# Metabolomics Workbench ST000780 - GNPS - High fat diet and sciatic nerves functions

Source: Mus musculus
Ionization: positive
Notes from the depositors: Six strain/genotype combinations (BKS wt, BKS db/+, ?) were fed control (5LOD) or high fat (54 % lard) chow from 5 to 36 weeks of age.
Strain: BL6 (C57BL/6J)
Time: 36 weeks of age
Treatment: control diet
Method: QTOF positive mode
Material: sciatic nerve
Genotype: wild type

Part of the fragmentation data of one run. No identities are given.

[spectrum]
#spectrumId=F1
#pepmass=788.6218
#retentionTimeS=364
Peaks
  184.0733:183
  265.2525:180
  339.2899:215
  352.2844:206
  601.6027:114
  603.5325:9999
  647.5025:1708

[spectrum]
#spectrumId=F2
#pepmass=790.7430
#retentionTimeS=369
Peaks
  184.0737:690
  369.3528:9999
  386.3786:225
  387.3628:112
  404.3891:3437
  591.5311:148
  603.5369:544
  604.5356:871
  605.5454:7280
  649.5190:1071
  730.5295:148
  790.7433:160

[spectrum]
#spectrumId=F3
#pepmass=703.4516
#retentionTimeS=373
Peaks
  86.0975:104
  125.0001:207
  184.0741:9999
  577.5203:148
  685.5664:477
  701.3224:133
  703.4502:2702

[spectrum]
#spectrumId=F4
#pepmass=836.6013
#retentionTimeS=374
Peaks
  184.0735:665
  207.9970:293
  264.2711:528
  282.2810:104
  385.2743:202
  549.4897:169
  558.5550:341
  558.5776:171
  571.4576:197
  576.5735:565
  629.5641:129
  651.5303:9999
  692.5103:190
  695.4404:245
  695.4955:381
  695.5343:122
  738.6238:2926
  749.4995:240
  754.5342:1123
  756.6379:655
  777.5021:115
  782.5570:173
  818.5828:162
  819.5377:118
  819.6184:118
  833.8925:179
  836.6064:4068

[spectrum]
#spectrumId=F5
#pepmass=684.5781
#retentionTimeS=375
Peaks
  71.0744:135
  120.0904:117
  199.1347:169
  215.1256:548
  217.1330:76
  221.0954:119
  230.1374:202
  264.2684:127
  265.2709:217
  266.2787:305
  266.9966:131
  283.2639:2016
  341.0198:296
  342.2724:99
  413.3539:108
  426.3306:165
  426.3565:716
  482.4182:234
  497.4468:119
  511.4525:181
  542.4210:186
  542.4348:373
  556.4642:377
  570.4454:255
  570.4808:191
  638.5728:270
  682.5535:418
  684.5779:9999

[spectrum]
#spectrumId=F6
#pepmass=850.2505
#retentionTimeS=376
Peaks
  147.0685:70
  149.0472:57
  207.0305:121
  221.0857:110
  223.0648:349
  265.0233:58
  267.0003:333
  281.0505:920
  297.0823:310
  326.9704:58
  341.0201:983
  355.0683:4338
  359.0347:69
  371.1008:2795
  415.0344:110
  429.0881:1473
  445.1200:1771
  463.1231:71
  503.1071:476
  519.1384:300
  577.1304:133
  733.5538:70
  763.4635:74
  799.1965:98
  806.5497:53
  806.5745:83
  815.2106:1444
  850.2462:9999

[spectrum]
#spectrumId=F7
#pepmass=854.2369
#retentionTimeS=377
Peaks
  184.0739:617
  283.0573:477
  285.0454:244
  341.0140:277
  343.0154:273
  355.0700:545
  356.0727:515
  357.0670:1588
  358.0698:689
  359.0727:568
  371.1046:598
  372.1027:1007
  373.0964:1360
  374.1013:285
  429.0874:300
  430.0956:278
  431.0883:506
  446.1195:339
  447.1251:1002
  594.5708:352
  671.5032:902
  752.5222:279
  774.6286:313
  795.4940:710
  807.5957:304
  819.1818:460
  819.2199:904
  854.2456:9999

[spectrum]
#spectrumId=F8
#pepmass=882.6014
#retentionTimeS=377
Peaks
  184.0733:202
  605.5485:9999
  865.5763:1181
  882.5995:2419

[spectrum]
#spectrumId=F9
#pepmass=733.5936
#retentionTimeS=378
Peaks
  86.0981:246
  125.0004:574
  184.0740:9999
  185.0767:3671
  550.4910:110
  731.2020:906

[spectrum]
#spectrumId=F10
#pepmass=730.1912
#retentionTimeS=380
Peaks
  124.9994:405
  184.0743:9999
  185.0769:562
  185.0947:190
  262.2517:133
  308.2958:1225
  310.3055:163
  532.5093:119
  548.5187:193
  588.5128:125
  604.5381:126
  668.5034:106
  711.5885:351
  712.5344:110
  712.5751:594
  728.2698:111

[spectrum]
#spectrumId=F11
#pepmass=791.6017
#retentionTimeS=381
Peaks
  184.0747:166
  339.2907:106
  352.2862:160
  353.2896:162
  604.6095:204
  605.5502:2291
  606.5513:9999
  733.5569:1053

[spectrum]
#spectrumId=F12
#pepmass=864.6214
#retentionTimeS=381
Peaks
  184.0742:1133
  679.5664:162
  806.5662:9999
  864.6183:1597

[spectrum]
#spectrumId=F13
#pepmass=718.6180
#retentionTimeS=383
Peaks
  86.0976:104
  124.9995:257
  184.0733:9999
  185.0764:1824
  575.4999:123
  576.5070:230
  577.5119:2750
  700.5807:400
  716.2870:198

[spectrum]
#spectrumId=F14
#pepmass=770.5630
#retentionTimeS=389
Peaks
  184.0737:1200
  313.2732:307
  335.2599:155
  341.3091:70
  449.2977:72
  572.5408:126
  573.4880:145
  575.5010:84
  590.5504:137
  591.4935:282
  597.4871:83
  608.5794:135
  627.5318:1328
  628.5347:85
  629.5478:1323
  711.4551:97
  722.4712:117
  727.4641:168
  732.5384:71
  735.5887:112
  741.5186:71
  752.5903:194
  753.5460:293
  758.5762:660
  759.5837:499
  760.5678:315
  768.0859:131
  770.5633:9999

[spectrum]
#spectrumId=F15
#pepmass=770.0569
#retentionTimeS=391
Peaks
  184.0736:3957
  185.0745:374
  339.2849:709
  340.2883:812
  341.2878:339
  342.2978:407
  597.4892:531
  598.4850:987
  626.5236:1972
  627.5057:505
  627.5312:2066
  628.5300:9999
  629.5060:368
  629.5291:414
  629.5515:552
  721.4368:493
  721.4747:936
  722.4857:1133
  722.5065:690
  756.5413:403
  758.5656:5239
  759.5469:794
  759.5699:2829
  759.6013:1213
  760.5773:1617
  760.6092:303
  767.5866:406
  770.0637:814

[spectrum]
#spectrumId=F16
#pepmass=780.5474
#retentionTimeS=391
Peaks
  146.9825:161
  184.0751:137
  575.4998:321
  597.4836:1338
  605.5452:54
  721.4774:1578
  722.5602:181
  758.5705:74
  759.5712:116
  778.0269:67
  780.5494:9999

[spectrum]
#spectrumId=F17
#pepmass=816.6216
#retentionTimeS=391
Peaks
  184.0740:1482
  631.5661:2619
  675.5328:1415
  758.5674:9999

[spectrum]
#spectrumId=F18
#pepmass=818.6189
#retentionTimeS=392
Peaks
  184.0730:1478
  185.0775:319
  186.0786:132
  631.5641:343
  632.5659:301
  633.5751:1828
  675.5353:126
  677.5414:1106
  759.5745:1276
  760.5756:9999

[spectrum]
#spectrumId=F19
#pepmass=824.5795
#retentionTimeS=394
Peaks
  59.0626:130
  184.0739:324
  184.9636:64
  195.0356:433
  196.0396:101
  262.0521:306
  338.3041:124
  339.2899:245
  389.3040:311
  423.4176:52
  436.2848:79
  499.4319:160
  500.4350:580
  608.5769:68
  612.4850:201
  625.5173:3547
  630.4971:340
  639.5674:90
  644.5818:116
  644.6083:141
  662.6022:113
  725.4963:58
  764.6006:76
  766.5383:3637
  806.6531:405
  808.5903:291
  821.9463:70
  824.5883:9999

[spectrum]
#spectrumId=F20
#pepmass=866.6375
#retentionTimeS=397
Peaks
  184.0735:1175
  681.5777:2114
  725.5593:102
  808.5835:9999

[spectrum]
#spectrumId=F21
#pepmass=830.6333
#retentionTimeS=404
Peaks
  184.0735:1468
  625.5026:164
  645.5821:912
  647.5049:776
  731.6073:671
  771.4954:1086
  772.5811:9999
  790.6214:117

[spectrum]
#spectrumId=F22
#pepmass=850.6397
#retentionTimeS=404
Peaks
  184.0736:1210
  792.5877:9999
  850.6373:1618

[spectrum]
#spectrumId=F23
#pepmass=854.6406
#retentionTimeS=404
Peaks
  184.0735:1011
  796.5837:9999
  854.6367:3037

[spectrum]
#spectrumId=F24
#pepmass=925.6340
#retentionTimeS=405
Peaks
  184.0738:1837
  264.2696:130
  281.0512:132
  341.0178:176
  342.0193:115
  355.0703:466
  356.0709:316
  371.1021:389
  372.1018:275
  429.0889:308
  430.0880:262
  445.1202:206
  446.1234:200
  613.6106:262
  630.6172:183
  631.6199:823
  649.6351:175
  731.6053:9999
  792.6715:236
  793.6730:5019
  810.6750:140
  811.6834:1778
  873.6279:169
  890.2305:281
  890.6436:101
  891.6409:3674
  908.6628:188
  925.6271:1896

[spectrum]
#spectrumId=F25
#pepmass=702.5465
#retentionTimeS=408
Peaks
  280.2672:359
  306.2837:339
  311.2585:5109
  312.2605:8886
  313.2677:5508
  314.2769:1904
  315.2795:1158
  337.2729:411
  338.2760:922
  339.2866:1063
  340.2902:901
  341.2957:664
  363.2495:543
  364.2591:831
  365.2643:429
  388.2664:530
  389.2681:898
  390.2761:2857
  391.2812:3610
  392.2833:2562
  434.2719:448
  435.2682:587
  436.2718:474
  437.2745:292
  559.5084:802
  560.5124:952
  561.5182:9999
  684.5236:767

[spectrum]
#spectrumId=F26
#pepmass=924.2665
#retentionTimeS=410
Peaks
  221.0832:112
  262.2519:464
  264.2689:271
  266.9992:213
  281.0565:524
  297.0854:541
  341.0174:647
  355.0710:1756
  371.0987:1573
  429.0887:1525
  445.1154:1150
  503.1109:138
  519.1397:301
  612.6180:649
  629.5875:120
  630.6209:2080
  648.6331:357
  648.6606:128
  792.6671:9999
  809.6434:136
  810.6799:3462
  872.6638:131
  889.2278:670
  890.5815:116
  890.6384:7177
  924.2697:6284

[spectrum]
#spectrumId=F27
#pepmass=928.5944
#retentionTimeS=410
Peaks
  184.0735:1070
  650.6495:180
  652.6428:159
  732.2029:106
  734.5662:9999
  760.5775:174
  796.6582:124
  812.6923:117
  814.6958:267
  894.6469:407
  928.5911:2722

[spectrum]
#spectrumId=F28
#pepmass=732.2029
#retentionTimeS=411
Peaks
  86.0981:167
  125.0006:259
  184.0734:9999
  185.0761:636
  264.2686:246
  265.2704:223
  266.2753:118
  549.5452:169
  550.5526:125
  551.5486:123
  590.5288:150
  591.5242:121
  713.6024:461
  714.6050:412
  730.2608:116

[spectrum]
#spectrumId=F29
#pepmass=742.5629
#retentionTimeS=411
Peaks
  125.0007:87
  184.0733:1874
  308.2926:88
  478.3547:86
  580.5595:79
  601.5171:7865
  627.5280:471
  725.4778:83
  734.5626:247
  734.5955:95
  742.5605:9999

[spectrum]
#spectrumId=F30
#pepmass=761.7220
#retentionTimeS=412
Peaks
  86.0980:462
  125.0007:1090
  166.0627:222
  184.0735:9999
  184.8514:519
  184.8674:271
  184.9631:609
  185.0759:4069
  479.3319:169
  496.3394:371
  497.3443:506
  504.3466:140
  505.3486:230
  578.5223:326
  759.1498:1957

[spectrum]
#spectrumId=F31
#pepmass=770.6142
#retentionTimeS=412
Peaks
  125.0001:100
  184.0738:4309
  185.0763:739
  186.0800:176
  245.2253:173
  250.2519:264
  262.2531:1776
  264.2703:112
  280.2701:163
  328.3235:211
  560.5375:376
  560.5674:108
  572.5391:3854
  574.5562:476
  590.5507:4166
  608.5611:200
  627.5342:556
  628.5405:735
  629.5411:5693
  752.6027:9999
  760.5878:3155
  761.5887:7257
  762.5894:7131
  763.5963:2586
  768.1108:164
  768.1492:101

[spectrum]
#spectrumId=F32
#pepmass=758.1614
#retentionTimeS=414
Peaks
  86.0975:111
  125.0002:300
  184.0728:9999
  185.0759:501
  264.2679:174
  560.5345:353
  577.5190:284
  578.5517:352
  696.5247:143
  723.4871:131
  733.6202:253
  734.5671:389
  735.5783:173
  736.5682:239
  737.5834:140
  739.6132:192
  740.6033:921
  755.6003:542
  756.1503:103
  756.5466:472

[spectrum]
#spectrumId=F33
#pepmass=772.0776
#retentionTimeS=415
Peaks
  146.9818:319
  184.0730:4006
  185.0757:316
  262.2522:142
  478.3284:105
  504.3437:225
  505.3478:110
  573.5372:164
  575.4988:106
  577.5167:481
  578.5213:288
  591.5529:286
  592.5577:122
  599.5004:1149
  600.5011:873
  630.5416:254
  723.4891:1683
  724.4930:1283
  729.4752:104
  736.6113:120
  753.6058:679
  754.6089:345
  760.5816:9999
  761.5853:8817
  762.5884:378
  763.5828:116
  764.5896:167
  772.0757:1420

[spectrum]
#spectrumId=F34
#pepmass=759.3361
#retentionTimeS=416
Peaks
  184.0736:9999
  185.0759:1149
  186.0803:238
  264.2699:684
  265.2702:426
  290.2850:184
  337.2795:307
  339.2904:821
  388.2653:374
  548.5441:192
  549.5477:334
  560.5469:405
  561.5422:2038
  563.5639:237
  577.5254:409
  578.5322:878
  578.5607:203
  579.5558:1959
  597.5560:239
  605.5543:440
  713.4427:204
  734.5485:205
  735.5636:396
  737.5164:278
  740.6050:480
  741.6080:6962
  756.5583:443
  757.5579:703

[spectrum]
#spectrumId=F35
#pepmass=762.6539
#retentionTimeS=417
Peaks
  86.0979:274
  125.0005:654
  184.0738:9999
  185.0768:5513
  186.0784:2913
  378.2779:318
  385.2745:751
  497.3437:175
  498.3470:161
  621.5244:193
  760.1458:1273

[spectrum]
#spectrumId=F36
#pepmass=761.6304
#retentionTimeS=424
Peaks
  86.0985:309
  125.0004:782
  166.0631:145
  184.0737:9999
  185.0766:4252
  496.3383:187
  497.3393:249
  578.5195:167
  759.1448:1347

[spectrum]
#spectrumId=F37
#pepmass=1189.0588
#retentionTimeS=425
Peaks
  289.1512:920
  588.3125:354
  614.3272:498
  713.4005:378
  810.5977:325
  887.5779:363
  937.1123:703
  937.6100:324
  993.6535:702
  994.1543:320
  1050.1868:680
  1050.6962:403
  1087.3383:682
  1087.6709:715
  1120.3634:2912
  1120.6943:2671
  1123.7277:597
  1124.2297:331
  1139.3759:464
  1139.7048:484
  1173.2646:987
  1173.7670:668
  1177.7123:878
  1178.0497:674
  1183.3837:9999
  1183.7206:9071
  1184.0520:485
  1189.0607:596

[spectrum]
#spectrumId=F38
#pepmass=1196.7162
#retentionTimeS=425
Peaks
  289.1498:840
  825.3835:493
  938.1160:397
  995.6567:392
  1051.7003:491
  1089.0093:760
  1089.3428:535
  1121.7045:981
  1122.0334:3259
  1122.3650:2261
  1122.7006:411
  1125.7280:418
  1128.0212:683
  1128.3678:459
  1141.0393:471
  1173.7578:426
  1174.7650:470
  1175.2544:441
  1179.3833:908
  1179.7175:564
  1184.7250:875
  1185.0571:9999
  1185.3907:7773
  1185.7241:1695
  1190.7190:2066
  1191.0494:8315
  1191.3812:3318
  1196.7061:2595

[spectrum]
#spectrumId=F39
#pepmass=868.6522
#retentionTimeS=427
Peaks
  184.0733:1038
  683.5936:818
  810.5994:9999
  868.6501:2156

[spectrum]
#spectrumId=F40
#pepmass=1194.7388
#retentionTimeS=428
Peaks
  289.1502:886
  588.3162:389
  614.3286:515
  803.4005:417
  887.5751:359
  902.4784:401
  937.1094:684
  937.6107:439
  993.6531:614
  1050.1978:901
  1050.6929:441
  1087.3392:714
  1087.6744:828
  1120.3644:3215
  1120.6969:3498
  1123.7275:632
  1124.2292:472
  1139.3711:554
  1139.7047:615
  1173.2632:991
  1173.7634:675
  1177.7155:1133
  1178.0454:1036
  1183.3882:9999
  1183.7236:9394
  1184.0570:751
  1189.0638:1088
  1189.3976:1050

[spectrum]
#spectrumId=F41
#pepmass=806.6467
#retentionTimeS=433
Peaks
  184.0730:1283
  250.2532:114
  262.2530:1573
  264.2691:796
  280.2661:176
  596.5793:196
  608.5765:1263
  610.5886:244
  626.5864:4216
  644.5980:510
  665.5502:922
  748.5827:3217
  788.6373:9999
  806.6411:5649

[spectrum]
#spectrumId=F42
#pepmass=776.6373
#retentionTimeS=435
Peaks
  131.0865:109
  184.0738:1864
  185.0766:516
  186.0781:210
  294.3162:521
  307.2994:579
  354.2795:157
  384.0472:108
  385.2737:9999
  392.2923:5835
  466.3276:273
  508.2819:888
  579.5245:169
  635.5394:3500
  718.5710:127
  758.5443:590
  758.6229:135
  774.0821:287

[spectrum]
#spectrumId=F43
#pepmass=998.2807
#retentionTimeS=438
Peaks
  207.0370:69
  221.0841:145
  223.0636:107
  266.9992:185
  281.0506:503
  297.0860:152
  299.0632:51
  341.0159:619
  355.0711:1683
  371.1003:1971
  429.0888:1483
  445.1200:1326
  503.1068:555
  519.1338:195
  593.1638:112
  741.1942:68
  774.5980:126
  947.2202:70
  963.2476:1069
  998.2833:9999

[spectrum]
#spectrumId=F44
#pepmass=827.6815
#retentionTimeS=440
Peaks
  184.0742:157
  264.2667:104
  265.2685:147
  339.2888:2944
  390.2759:1709
  441.2071:256
  442.2130:196
  462.2967:288
  587.5402:1193
  627.5839:114
  628.5914:102
  629.6025:244
  645.6003:101
  646.6088:203
  647.6118:756
  665.6208:1064
  710.5523:172
  728.5540:9999
  766.5015:314
  767.5079:7035
  809.6559:1174

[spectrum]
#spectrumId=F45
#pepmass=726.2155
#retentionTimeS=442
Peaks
  95.0881:341
  303.2798:608
  335.2625:960
  337.2763:2567
  339.2885:9999
  388.2567:3196
  388.2827:2066
  585.5161:6553
  585.5411:1268
  683.4774:4110
  724.2261:3526

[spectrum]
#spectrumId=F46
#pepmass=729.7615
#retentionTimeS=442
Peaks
  95.0874:195
  121.1022:283
  135.1176:314
  149.1330:179
  247.2436:262
  248.2461:192
  265.2536:503
  266.2580:391
  287.2746:178
  292.3015:696
  293.3045:790
  305.2853:542
  306.2883:553
  308.2965:323
  309.2995:298
  339.2893:9999
  340.2932:9706
  390.2767:8070
  391.2806:8129
  462.2995:1249
  463.3027:1527
  464.3140:367
  465.3177:464
  570.5309:354
  587.5392:892
  588.5413:7851
  711.5518:1387
  727.2267:558

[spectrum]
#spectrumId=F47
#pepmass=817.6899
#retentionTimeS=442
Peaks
  184.0724:2527
  262.2540:381
  263.2556:442
  264.2630:218
  339.2900:182
  340.2977:161
  341.2982:382
  391.2807:253
  589.5516:386
  590.5916:316
  600.5725:366
  601.5729:483
  602.5794:1677
  618.5838:340
  619.5863:779
  620.5863:1874
  632.5612:299
  638.6006:264
  729.5521:237
  730.5333:291
  730.5671:928
  741.6301:126
  759.6357:9999
  781.6575:149
  782.6379:8637
  799.6910:121
  800.6478:4770
  817.6889:4682

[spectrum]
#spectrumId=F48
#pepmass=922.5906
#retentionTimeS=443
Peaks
  116.9695:153
  195.0365:2053
  339.2910:1889
  390.2794:1243
  462.2917:99
  587.5412:1061
  728.5573:6616
  737.6392:122
  864.6509:232
  922.5829:9999

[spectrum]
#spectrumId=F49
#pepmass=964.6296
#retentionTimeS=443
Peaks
  184.0732:1029
  237.0827:141
  770.6040:9999
  964.6310:2837

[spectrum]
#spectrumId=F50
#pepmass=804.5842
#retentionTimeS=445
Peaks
  184.0741:1460
  389.3060:127
  390.2767:218
  415.3217:474
  417.3358:194
  663.5737:310
  746.6045:9999

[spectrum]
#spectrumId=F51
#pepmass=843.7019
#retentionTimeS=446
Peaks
  184.0742:1614
  262.2601:135
  264.2682:654
  265.2719:319
  558.5617:213
  576.5729:607
  594.5784:115
  616.5931:264
  626.5851:408
  627.5864:472
  628.5930:1905
  630.5986:221
  644.5876:388
  645.6035:671
  646.6041:2044
  664.6225:533
  728.5603:231
  738.6248:1351
  756.6327:810
  767.6323:246
  783.4888:230
  785.6490:7738
  806.6476:139
  807.6560:261
  808.6572:9999
  825.6823:133
  826.6682:6269
  843.7043:3244
